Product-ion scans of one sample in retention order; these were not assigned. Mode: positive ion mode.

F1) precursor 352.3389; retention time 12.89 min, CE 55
57.0708 (10)
61.0111 (13)
69.0705 (10)
75.0267 (16)
77.0424 (100)
79.0216 (40)
81.0008 (11)
91.0578 (61)
93.0371 (87)
95.0164 (24)
100.0583 (15)
102.0371 (8)
114.0736 (11)
116.0526 (14)

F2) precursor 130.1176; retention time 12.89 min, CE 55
86.0969 (3)
88.1126 (100)
89.1158 (3)

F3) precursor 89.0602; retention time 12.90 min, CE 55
58.9635 (3)
61.0292 (100)
72.0451 (40)
72.0815 (4)
72.9377 (9)
87.0044 (18)

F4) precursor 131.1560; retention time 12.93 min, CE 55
56.0522 (2)
83.9649 (2)
88.1125 (100)
89.1160 (12)
95.9812 (2)
108.1319 (2)
109.0832 (2)

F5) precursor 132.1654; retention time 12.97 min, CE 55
53.0029 (1)
86.0970 (2)
87.1001 (3)
88.1126 (61)
89.1158 (100)
90.1190 (6)
132.1659 (11)

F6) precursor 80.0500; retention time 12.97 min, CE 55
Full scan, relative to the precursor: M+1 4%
53.0394 (4)
63.9985 (1)
80.0500 (100)

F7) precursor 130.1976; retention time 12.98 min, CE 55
86.0969 (2)
88.1125 (100)
89.1159 (4)

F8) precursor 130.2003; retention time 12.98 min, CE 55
86.0969 (3)
88.1125 (100)
89.1158 (4)

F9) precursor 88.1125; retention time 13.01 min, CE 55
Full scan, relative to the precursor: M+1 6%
53.0032 (1)
61.0292 (33)
70.0659 (4)
72.0451 (13)
88.1125 (100)

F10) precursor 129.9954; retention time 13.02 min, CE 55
86.0969 (4)
88.1125 (100)

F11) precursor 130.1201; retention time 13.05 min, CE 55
86.0967 (1)
88.1125 (100)
89.1159 (4)

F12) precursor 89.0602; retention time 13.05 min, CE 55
53.0031 (2)
58.0660 (2)
61.0292 (100)
70.0659 (2)
72.0451 (39)
72.9377 (9)
87.0045 (3)
89.0602 (2)

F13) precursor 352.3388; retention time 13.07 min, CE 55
59.0320 (11)
61.0112 (8)
69.0705 (9)
75.0266 (13)
77.0423 (100)
79.0216 (50)
91.0578 (64)
93.0370 (100)
95.0164 (25)
96.9955 (8)
100.0578 (12)
102.0372 (8)
114.0732 (9)
116.0528 (12)

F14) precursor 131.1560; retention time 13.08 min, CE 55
79.9005 (2)
86.0969 (2)
88.1125 (100)
89.1158 (11)

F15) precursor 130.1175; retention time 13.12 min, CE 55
86.0969 (2)
88.1125 (100)
89.1159 (4)

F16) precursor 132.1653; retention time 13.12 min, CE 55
53.0030 (2)
86.0970 (2)
87.1002 (3)
88.1125 (62)
89.1158 (100)
90.1130 (1)
90.1192 (6)
132.1659 (11)

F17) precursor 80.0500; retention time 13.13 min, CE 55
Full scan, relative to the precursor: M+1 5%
53.0394 (3)
63.9985 (1)
80.0500 (100)

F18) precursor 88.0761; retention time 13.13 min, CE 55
53.0031 (11)
58.0660 (2)
61.0292 (72)
69.0708 (3)
70.0659 (9)
72.0451 (27)
88.0762 (100)

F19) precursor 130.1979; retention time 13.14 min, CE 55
86.0972 (2)
88.1125 (100)
89.1158 (4)

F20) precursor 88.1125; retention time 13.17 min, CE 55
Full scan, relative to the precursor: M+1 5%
61.0292 (33)
69.0708 (1)
70.0658 (6)
72.0449 (14)
88.1125 (100)

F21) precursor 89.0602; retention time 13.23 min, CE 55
61.0292 (100)
70.0658 (3)
72.0451 (47)
72.0817 (5)
72.9378 (10)
87.0045 (12)

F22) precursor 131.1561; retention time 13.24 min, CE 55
50.9168 (2)
86.0967 (3)
88.1125 (100)
89.1159 (11)

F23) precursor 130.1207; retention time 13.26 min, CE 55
86.0967 (3)
88.1125 (100)
89.1156 (2)

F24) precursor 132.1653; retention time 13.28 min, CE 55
53.0030 (2)
86.0967 (2)
87.1002 (3)
88.1125 (57)
89.1158 (100)
90.1190 (6)
132.1659 (10)

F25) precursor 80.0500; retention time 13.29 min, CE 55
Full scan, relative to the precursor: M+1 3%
53.0394 (3)
63.9986 (1)
80.0500 (100)

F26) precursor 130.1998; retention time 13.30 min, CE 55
86.0966 (4)
88.1125 (100)
89.1159 (4)

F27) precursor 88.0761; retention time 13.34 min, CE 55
53.0031 (6)
61.0292 (74)
70.0658 (12)
72.0450 (33)
72.9988 (3)
73.0653 (3)
88.0762 (100)

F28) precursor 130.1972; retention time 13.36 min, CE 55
86.0968 (4)
88.1125 (100)
89.1157 (5)

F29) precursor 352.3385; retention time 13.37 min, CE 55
55.0551 (9)
57.0707 (9)
59.0320 (10)
69.0708 (14)
75.0266 (16)
77.0423 (91)
79.0216 (49)
81.0009 (10)
91.0578 (79)
93.0371 (100)
95.0163 (28)
100.0583 (14)
114.0735 (9)
116.0526 (14)

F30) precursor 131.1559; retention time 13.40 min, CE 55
86.0967 (2)
88.1125 (100)
89.1157 (15)

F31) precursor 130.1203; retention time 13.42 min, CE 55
86.0969 (4)
88.1125 (100)
89.1158 (4)

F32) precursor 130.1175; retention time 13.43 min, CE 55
86.0969 (3)
88.1125 (100)
89.1158 (4)

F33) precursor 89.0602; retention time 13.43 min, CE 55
53.0031 (3)
59.9562 (2)
61.0292 (100)
70.0656 (4)
72.0451 (44)
72.0815 (5)
72.9379 (3)
87.0046 (6)

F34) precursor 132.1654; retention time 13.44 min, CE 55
53.0029 (2)
86.0970 (2)
87.1002 (3)
88.1125 (61)
89.1158 (100)
90.1189 (5)
132.1659 (11)

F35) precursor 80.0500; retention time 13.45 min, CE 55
53.0395 (4)
63.9985 (1)
80.0500 (100)

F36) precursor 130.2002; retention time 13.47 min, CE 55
86.0970 (2)
88.1125 (100)
89.1159 (4)

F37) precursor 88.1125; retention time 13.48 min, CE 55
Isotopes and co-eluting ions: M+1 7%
53.0031 (2)
61.0292 (29)
70.0657 (3)
72.0450 (14)
85.9956 (1)
88.1125 (100)

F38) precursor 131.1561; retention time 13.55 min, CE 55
86.0965 (3)
88.1126 (100)
89.1158 (16)

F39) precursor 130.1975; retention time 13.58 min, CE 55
86.0969 (3)
88.1126 (100)
89.1158 (2)

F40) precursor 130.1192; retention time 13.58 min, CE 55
86.0969 (4)
88.1125 (100)
89.1157 (4)

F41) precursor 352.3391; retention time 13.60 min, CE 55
57.0708 (11)
59.0320 (10)
61.0111 (14)
69.0707 (13)
73.0475 (8)
75.0266 (17)
77.0423 (100)
79.0215 (48)
81.0008 (12)
91.0577 (73)
93.0370 (100)
95.0162 (23)
100.0580 (16)
116.0529 (14)

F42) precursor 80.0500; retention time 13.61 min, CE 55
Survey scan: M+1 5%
53.0394 (3)
63.9985 (1)
80.0500 (100)

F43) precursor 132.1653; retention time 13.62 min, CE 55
53.0031 (2)
86.0970 (2)
87.1002 (4)
88.1125 (60)
89.1158 (100)
90.1190 (6)
132.1659 (11)

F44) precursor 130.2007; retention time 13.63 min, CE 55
86.0969 (4)
88.1125 (100)
89.1158 (5)

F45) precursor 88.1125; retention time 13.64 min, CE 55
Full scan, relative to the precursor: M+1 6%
53.0031 (2)
61.0292 (26)
70.0657 (2)
72.0451 (13)
72.9984 (2)
88.1125 (100)

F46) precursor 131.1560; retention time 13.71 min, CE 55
86.0969 (6)
88.1125 (100)
89.1158 (15)
94.0121 (2)

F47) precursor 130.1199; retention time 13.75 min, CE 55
86.0968 (4)
88.1125 (100)
89.1157 (4)

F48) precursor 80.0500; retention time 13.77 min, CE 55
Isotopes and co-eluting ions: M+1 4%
53.0394 (3)
63.9985 (1)
80.0500 (100)

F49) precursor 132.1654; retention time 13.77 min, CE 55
53.0030 (1)
86.0970 (2)
87.1002 (3)
88.1125 (61)
89.1158 (100)
90.1190 (5)
132.1658 (12)

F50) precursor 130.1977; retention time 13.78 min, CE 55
86.0967 (4)
88.1125 (100)
89.1158 (4)

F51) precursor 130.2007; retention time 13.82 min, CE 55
72.8895 (1)
86.0967 (1)
88.1125 (100)
89.1155 (2)

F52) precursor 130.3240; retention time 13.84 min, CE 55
86.0967 (2)
88.1125 (100)
89.1157 (6)

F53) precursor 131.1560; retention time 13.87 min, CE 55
88.1125 (100)
89.1156 (14)

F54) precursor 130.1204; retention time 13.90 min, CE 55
86.0970 (3)
88.1125 (100)
89.1158 (1)

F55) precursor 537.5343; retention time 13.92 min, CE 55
57.0707 (9)
61.0767 (2)
67.0549 (2)
69.0704 (1)
71.0861 (4)
85.1014 (2)
91.0577 (5)
225.0432 (3)
281.2949 (14)
282.2786 (100)
282.3108 (1)
283.2822 (11)

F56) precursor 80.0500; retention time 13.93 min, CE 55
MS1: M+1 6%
53.0394 (3)
63.9985 (1)
80.0500 (100)

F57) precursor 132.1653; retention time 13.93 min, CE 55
53.0031 (2)
62.9298 (1)
86.0969 (2)
87.1003 (3)
88.1125 (57)
89.1158 (100)
90.1189 (5)
132.1660 (10)

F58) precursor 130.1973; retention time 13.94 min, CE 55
86.0968 (2)
88.1125 (100)
89.1158 (5)

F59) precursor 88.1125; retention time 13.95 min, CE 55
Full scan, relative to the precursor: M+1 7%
61.0291 (26)
70.0658 (2)
72.0451 (12)
88.1125 (100)

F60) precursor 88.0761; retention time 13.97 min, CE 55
53.0030 (4)
61.0292 (67)
70.0658 (12)
72.0450 (32)
88.0761 (100)

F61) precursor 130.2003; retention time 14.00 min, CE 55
86.0968 (4)
88.1125 (100)
89.1158 (4)

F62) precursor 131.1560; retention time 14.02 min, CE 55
52.9888 (2)
63.0713 (2)
78.8829 (2)
86.0969 (2)
88.1125 (100)
89.1161 (13)

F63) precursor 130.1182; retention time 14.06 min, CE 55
86.0969 (1)
88.1125 (100)
89.1157 (3)

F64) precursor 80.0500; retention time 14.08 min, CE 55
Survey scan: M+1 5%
53.0394 (3)
63.9985 (1)
80.0500 (100)

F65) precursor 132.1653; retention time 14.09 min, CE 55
53.0030 (2)
86.0968 (2)
87.1002 (4)
88.1125 (58)
89.1158 (100)
90.1189 (5)
132.1658 (11)

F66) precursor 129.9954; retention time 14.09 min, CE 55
86.0971 (3)
88.1125 (100)
89.1159 (1)

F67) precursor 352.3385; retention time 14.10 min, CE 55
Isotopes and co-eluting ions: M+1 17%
59.0320 (9)
61.0112 (14)
69.0706 (10)
75.0267 (18)
77.0423 (100)
79.0216 (49)
81.0006 (11)
91.0577 (76)
93.0370 (100)
95.0162 (20)
100.0580 (14)
102.0373 (9)
105.0734 (9)
116.0529 (18)

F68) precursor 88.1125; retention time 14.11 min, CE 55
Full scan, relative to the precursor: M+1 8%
53.0030 (2)
61.0292 (21)
70.0658 (2)
72.0451 (14)
88.1125 (100)

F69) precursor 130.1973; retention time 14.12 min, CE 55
86.0971 (1)
88.1125 (100)
89.1159 (6)
107.0855 (1)

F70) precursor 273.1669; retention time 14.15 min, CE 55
51.9624 (72)
61.9196 (74)
81.0701 (86)
107.9381 (74)
124.0872 (100)
168.0658 (97)

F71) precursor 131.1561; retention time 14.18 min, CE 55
55.9275 (2)
88.1126 (100)
89.1156 (13)

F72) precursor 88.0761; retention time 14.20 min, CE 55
53.0029 (5)
61.0292 (60)
70.0658 (12)
72.0450 (34)
88.0761 (100)

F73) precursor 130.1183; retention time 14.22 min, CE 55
86.0969 (3)
88.1125 (100)
89.1159 (3)

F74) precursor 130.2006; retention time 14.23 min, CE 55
86.0969 (2)
88.1125 (100)
89.1157 (4)

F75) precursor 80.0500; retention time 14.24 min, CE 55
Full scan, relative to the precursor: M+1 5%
53.0394 (3)
63.9985 (1)
80.0500 (100)

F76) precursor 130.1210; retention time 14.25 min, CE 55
86.0970 (3)
88.1126 (100)
89.1157 (2)

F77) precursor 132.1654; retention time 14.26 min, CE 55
53.0031 (2)
86.0969 (2)
87.1002 (4)
88.1125 (62)
89.1158 (100)
90.1129 (1)
90.1189 (6)
132.1658 (12)

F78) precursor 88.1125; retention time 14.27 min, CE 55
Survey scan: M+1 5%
53.0032 (3)
61.0292 (22)
69.0704 (1)
70.0658 (5)
72.0450 (14)
88.1125 (100)

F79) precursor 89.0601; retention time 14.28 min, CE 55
53.0031 (5)
61.0292 (100)
70.0658 (5)
72.0451 (61)
72.0816 (6)

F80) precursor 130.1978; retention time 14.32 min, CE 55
86.0968 (3)
88.1125 (100)
89.1158 (4)

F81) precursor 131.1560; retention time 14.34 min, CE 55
77.9980 (2)
86.0965 (3)
88.1125 (100)
89.1108 (2)
89.1155 (13)

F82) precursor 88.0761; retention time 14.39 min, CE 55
53.0029 (5)
58.0655 (2)
60.0450 (3)
61.0292 (57)
69.0706 (3)
70.0659 (11)
72.0451 (31)
88.0761 (100)

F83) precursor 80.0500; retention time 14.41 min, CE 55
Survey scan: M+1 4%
53.0394 (3)
63.9985 (1)
80.0500 (100)

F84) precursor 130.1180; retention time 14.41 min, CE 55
86.0968 (5)
88.1125 (100)
89.1156 (4)

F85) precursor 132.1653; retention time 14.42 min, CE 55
53.0031 (2)
86.0969 (2)
87.1002 (4)
88.1125 (62)
89.1158 (100)
90.1189 (5)
132.1659 (12)

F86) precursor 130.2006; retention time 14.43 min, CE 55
86.0968 (5)
88.1125 (100)
89.1158 (5)

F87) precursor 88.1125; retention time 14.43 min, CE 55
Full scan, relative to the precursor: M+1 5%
53.0030 (1)
61.0292 (28)
70.0657 (2)
72.0450 (14)
88.1125 (100)

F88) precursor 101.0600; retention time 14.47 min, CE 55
53.0030 (3)
55.0550 (5)
57.0708 (3)
58.0294 (4)
58.0659 (35)
59.0612 (100)
60.0452 (7)
60.0816 (22)
69.0341 (5)
72.0814 (15)
73.0654 (31)
74.0606 (8)
74.0970 (74)
101.0600 (4)

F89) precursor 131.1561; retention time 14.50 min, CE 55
71.0779 (2)
88.1125 (100)
89.1159 (12)
93.0668 (2)

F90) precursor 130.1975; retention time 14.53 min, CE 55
86.0970 (3)
88.1125 (100)
89.1158 (6)

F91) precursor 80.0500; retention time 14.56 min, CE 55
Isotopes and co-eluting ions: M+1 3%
53.0394 (3)
63.9985 (1)
80.0500 (100)

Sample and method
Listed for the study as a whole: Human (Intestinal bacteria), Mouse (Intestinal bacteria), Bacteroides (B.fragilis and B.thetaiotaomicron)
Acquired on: Thermo Q-Exactive HF
Sample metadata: treatment: 13C-labelled inulin tracer; method: Fmoc-derivatization-LC-HRMS; material: culture medium supernatant; time: 24 h
Title: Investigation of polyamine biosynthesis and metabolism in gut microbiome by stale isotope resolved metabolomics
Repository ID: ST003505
